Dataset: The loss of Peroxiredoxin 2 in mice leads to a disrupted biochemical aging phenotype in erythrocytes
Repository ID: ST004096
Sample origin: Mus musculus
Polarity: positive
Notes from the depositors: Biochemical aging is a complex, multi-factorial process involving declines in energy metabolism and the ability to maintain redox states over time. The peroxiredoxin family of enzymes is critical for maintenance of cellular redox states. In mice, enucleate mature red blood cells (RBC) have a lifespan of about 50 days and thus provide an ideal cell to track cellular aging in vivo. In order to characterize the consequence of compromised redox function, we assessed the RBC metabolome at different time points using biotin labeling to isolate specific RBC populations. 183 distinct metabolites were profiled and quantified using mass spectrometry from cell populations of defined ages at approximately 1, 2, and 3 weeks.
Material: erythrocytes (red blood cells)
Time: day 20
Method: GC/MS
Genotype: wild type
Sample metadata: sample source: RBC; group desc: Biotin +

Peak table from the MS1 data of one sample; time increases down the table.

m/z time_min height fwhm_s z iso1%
133.1 8.46 7.0e4 2 - -
72.5 8.48 1.5e5 3 - -
260.3 8.49 2.2e5 1 - -
209.1 8.49 8.3e4 6 1 25
74.1 8.49 7.8e4 4 - -
133.1 8.50 6.9e4 2 - -
299.1 8.52 6.1e4 1 - -
146.4 8.53 1.0e5 3 - -
191.0 8.57 8.0e4 2 - -
95.9 8.57 7.0e4 2 - -
72.4 8.59 1.4e5 2 - -
130.9 8.61 6.0e4 3 - -
76.2 8.62 6.2e4 3 - -
209.2 8.62 7.1e4 2 - -
77.1 8.63 1.5e5 2 - -
206.6 8.64 1.3e5 3 - -
299.2 8.67 8.6e4 2 - -
369.2 8.67 1.3e5 1 - -
148.1 8.67 1.0e5 2 - -
149.1 8.67 6.5e4 1 - -
211.1 8.67 1.6e5 1 - -
217.2 8.67 7.9e4 1 - -
193.3 8.67 7.3e4 3 - -
298.1 8.68 7.4e4 2 - -
209.1 8.68 9.3e4 3 - -
283.1 8.68 7.2e4 2 - -
95.9 8.68 6.1e4 2 - -
221.2 8.68 6.1e4 1 - -
68.8 8.69 7.6e4 1 - -
190.8 8.69 8.3e4 2 - -
210.9 8.70 2.1e5 1 - -
212.2 8.70 1.3e5 1 - -
133.1 8.70 7.1e4 4 - -
146.6 8.72 1.9e5 2 - -
209.2 8.75 6.8e4 7 - -
141.5 8.80 9.6e4 1 - -
69.0 8.80 7.8e4 2 - -
132.3 8.80 5.9e4 2 - -
70.0 8.80 2.0e5 1 - -
115.2 8.80 6.5e4 1 - -
66.1 8.82 6.1e4 2 - -
148.1 8.83 1.4e5 3 - -
156.3 8.83 7.5e4 2 - -
59.1 8.83 6.2e4 2 - -
133.1 8.83 1.4e5 1 - -
230.2 8.83 1.4e5 1 - -
149.1 8.83 1.2e5 2 - -
129.2 8.83 1.2e5 1 - -
72.2 8.83 1.1e5 4 - -
100.1 8.83 1.1e5 1 - -
245.3 8.83 1.1e5 1 - -
56.2 8.83 9.2e4 1 - -
84.2 8.83 8.8e4 1 - -
131.1 8.83 7.3e4 2 - -
218.2 8.83 7.3e4 1 - -
114.0 8.83 6.8e4 1 - -
76.1 8.84 8.3e4 1 - -
221.2 8.84 6.6e4 2 - -
96.0 8.84 7.8e4 4 - -
86.0 8.85 8.6e4 2 - -
76.3 8.87 7.7e4 2 - -
74.0 8.87 7.7e4 2 - -
188.2 8.88 1.2e5 1 - -
76.8 8.89 7.3e4 1 - -
281.2 8.89 1.1e5 1 - -
86.3 8.90 9.5e4 2 - -
206.1 8.91 6.6e4 4 - -
74.2 8.91 6.4e4 1 - -
355.2 8.92 7.1e4 2 - -
131.1 8.92 6.1e4 1 - -
206.5 8.94 8.6e4 2 - -
208.1 8.98 1.4e5 1 - -
209.2 8.98 6.7e4 3 - -
149.2 8.99 6.5e4 3 - -
69.0 8.99 6.1e4 3 - -
96.1 9.00 6.5e4 4 - -
148.1 9.00 6.6e4 1 - -
146.3 9.01 6.5e4 2 - -
191.1 9.02 7.9e4 6 - -
149.2 9.07 6.2e4 3 - -
206.7 9.08 1.8e5 2 - -
206.3 9.08 1.1e5 2 - -
72.3 9.09 1.2e5 2 - -
299.2 9.09 7.7e4 1 - -
96.1 9.09 7.7e4 2 - -
74.1 9.09 7.4e4 4 - -
146.7 9.10 1.2e5 4 - -
299.3 9.10 1.1e5 2 - -
133.1 9.10 7.2e4 4 - -
193.1 9.10 6.1e4 1 - -
86.1 9.15 6.9e4 1 - -
149.2 9.19 6.5e4 2 - -
72.3 9.20 9.0e4 3 - -
146.2 9.20 7.7e4 2 - -
206.7 9.21 2.1e5 2 - -
341.6 9.21 6.3e4 2 - -
341.2 9.22 1.9e5 1 1 24
228.2 9.22 8.6e4 1 - -
68.8 9.22 6.4e4 3 - -
209.1 9.24 8.0e4 3 - -
96.2 9.24 6.2e4 2 - -
95.8 9.24 6.1e4 1 - -
148.9 9.26 6.1e4 1 - -
281.1 9.27 9.5e4 4 - -
191.1 9.28 7.2e4 1 - -
207.9 9.29 1.0e5 1 - -
133.2 9.30 2.4e5 1 - -
77.0 9.30 2.0e5 2 - -
71.1 9.30 1.7e5 1 - -
104.0 9.30 1.5e5 2 - -
119.2 9.30 1.3e5 2 - -
79.1 9.30 9.4e4 2 - -
134.2 9.30 7.5e4 1 - -
89.0 9.30 7.0e4 1 - -
70.0 9.30 5.9e4 2 - -
57.2 9.30 2.2e5 1 - -
55.1 9.30 2.0e5 1 - -
90.0 9.30 1.4e5 2 - -
78.2 9.30 1.4e5 1 - -
65.1 9.30 1.4e5 1 - -
69.0 9.30 8.7e4 2 - -
56.1 9.30 8.6e4 2 - -
217.1 9.30 7.8e4 1 - -
96.0 9.30 6.3e4 2 - -
115.2 9.30 6.0e4 1 - -
103.1 9.31 1.2e5 1 - -
117.2 9.31 9.8e4 2 - -
209.1 9.31 7.2e4 2 - -
148.2 9.32 8.9e4 3 - -
275.6 9.35 1.4e5 1 - -
275.1 9.35 1.3e5 1 - -
261.5 9.35 1.2e5 2 - -
115.1 9.35 1.1e5 2 - -
129.3 9.35 7.9e4 1 - -
133.1 9.35 7.4e4 2 - -
217.2 9.35 6.3e4 2 - -
177.1 9.35 6.1e4 1 - -
187.4 9.35 5.9e4 1 - -
189.1 9.36 2.1e5 1 1 23
203.2 9.36 1.5e5 1 - -
165.3 9.36 1.3e5 1 - -
91.1 9.36 1.2e5 1 - -
105.0 9.36 1.2e5 1 - -
128.1 9.36 1.1e5 1 - -
131.1 9.36 9.8e4 1 - -
161.1 9.36 9.0e4 1 - -
205.3 9.36 8.3e4 2 - -
206.2 9.36 8.2e4 3 - -
179.3 9.36 7.6e4 1 - -
290.6 9.36 7.5e4 1 - -
119.1 9.36 7.5e4 2 - -
76.2 9.36 7.3e4 2 - -
163.1 9.36 7.1e4 1 - -
192.2 9.36 6.1e4 1 - -
261.1 9.36 2.0e5 2 - -
55.1 9.36 1.3e5 1 - -
116.1 9.36 9.6e4 1 - -
204.9 9.36 9.0e4 3 - -
129.1 9.36 8.5e4 2 - -
262.1 9.36 7.3e4 1 - -
95.1 9.36 6.6e4 1 - -
53.2 9.36 6.3e4 1 - -
208.1 9.36 1.5e5 5 - -
128.4 9.36 9.2e4 1 - -
95.9 9.37 8.0e4 3 - -
149.2 9.37 6.6e4 4 - -
96.3 9.38 6.4e4 1 - -
146.7 9.42 1.7e5 3 - -
102.2 9.42 6.3e4 1 - -
84.1 9.43 1.4e5 2 - -
156.3 9.43 7.9e4 2 - -
57.3 9.43 6.9e4 1 - -
206.7 9.44 2.3e5 2 - -
85.9 9.44 6.7e4 2 - -
206.2 9.44 1.1e5 2 - -
95.9 9.44 7.2e4 2 - -
128.0 9.46 6.2e4 2 - -
260.3 9.47 2.2e5 1 1 17
128.4 9.47 1.3e5 2 - -
217.3 9.47 7.4e4 2 - -
55.2 9.47 7.3e4 1 - -
191.2 9.49 9.4e4 2 - -
283.1 9.49 6.3e4 2 1 12
133.1 9.50 7.1e4 2 - -
299.2 9.50 7.1e4 3 - -
86.2 9.51 7.6e4 2 - -
280.8 9.51 6.8e4 3 - -
129.1 9.51 1.1e5 2 - -
209.1 9.52 8.7e4 4 - -
193.1 9.52 6.7e4 2 - -
72.6 9.53 2.0e5 3 - -
304.0 9.57 1.4e5 1 - -
145.7 9.57 9.6e4 2 - -
190.2 9.57 6.4e4 2 - -
344.3 9.57 1.6e5 1 - -
127.1 9.57 1.5e5 2 - -
129.1 9.57 1.4e5 1 - -
112.1 9.57 1.3e5 1 - -
217.1 9.57 1.2e5 1 - -
125.3 9.57 1.1e5 1 - -
